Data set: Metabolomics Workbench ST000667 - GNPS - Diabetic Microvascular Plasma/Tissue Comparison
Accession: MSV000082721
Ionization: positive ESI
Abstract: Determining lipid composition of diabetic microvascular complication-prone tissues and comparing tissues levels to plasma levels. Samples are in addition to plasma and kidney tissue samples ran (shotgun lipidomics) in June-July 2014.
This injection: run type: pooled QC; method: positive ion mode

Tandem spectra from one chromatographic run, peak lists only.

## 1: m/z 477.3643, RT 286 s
147.1147:31 159.0801:24 193.0408:32 213.1613:27 215.1428:97 223.0507:181 241.0626:40 243.1706:44 271.2057:186 279.1124:245 305.0337:116 335.1754:515 361.0953:361 417.1562:999

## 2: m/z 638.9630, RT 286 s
215.1430:51 223.0514:169 271.2049:122 279.1138:169 335.1761:182 397.0579:64 433.1505:38 453.1199:278 509.1810:779 510.1846:93 565.2430:553 566.2472:82 621.3038:999 622.3121:408

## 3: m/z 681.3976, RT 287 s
59.0631:34 215.1414:13 223.0506:41 271.2042:42 279.1134:52 335.1758:72 397.0587:15 453.1205:91 509.1816:358 565.2435:266 621.3059:999 622.3108:19

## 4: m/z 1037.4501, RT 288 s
271.2070:35 385.2733:76 398.2652:28 399.2424:152 400.2509:82 417.1572:288 509.1836:199 565.2339:91 565.2504:28 621.3073:754 621.3382:32 695.4991:999 977.3801:30 1037.4590:736

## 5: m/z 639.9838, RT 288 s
223.0508:82 272.2077:44 279.1127:64 280.1167:53 335.1752:52 336.1787:67 453.1201:76 454.1236:121 509.1815:168 510.1851:474 565.2446:58 566.2471:357 622.3079:999 623.3147:199

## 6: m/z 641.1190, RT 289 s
223.0474:32 224.0551:33 280.1163:35 454.1234:44 455.1247:63 510.1857:133 511.1888:248 512.1906:56 566.2487:41 567.2477:190 568.2488:45 622.3164:27 623.3123:999 624.3127:480

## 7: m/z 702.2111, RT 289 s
223.0625:398 266.9976:206 281.0496:354 297.0805:270 299.0596:99 341.0158:470 355.0670:919 359.0262:137 371.0982:999 429.0851:914 445.1165:694 519.1337:96 667.1703:260 702.2056:427

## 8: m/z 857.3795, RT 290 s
195.0330:224 237.0808:999 337.2678:10 759.3813:15 759.4198:24 857.3818:383

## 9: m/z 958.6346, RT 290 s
223.0492:15 335.1807:28 338.3392:999 453.1112:23 509.1823:71 565.2411:71 621.3015:789 717.4698:55 757.3918:21 757.4218:68 855.3947:112 897.4405:25 941.3754:16 958.6366:830

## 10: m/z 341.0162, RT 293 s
73.0482:124 91.0544:7 165.0723:13 280.9535:17 281.0613:17 324.9852:293 341.0169:999

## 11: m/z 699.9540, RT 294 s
184.0748:999 281.0753:126 644.3096:255 668.6754:65

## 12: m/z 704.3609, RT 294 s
223.0635:327 341.0172:327 343.0151:404 355.0686:813 356.0696:488 357.0672:999 371.1004:757 372.1010:455 373.0987:962 429.0866:407 431.0843:872 445.1177:364 447.1165:801 669.1710:438
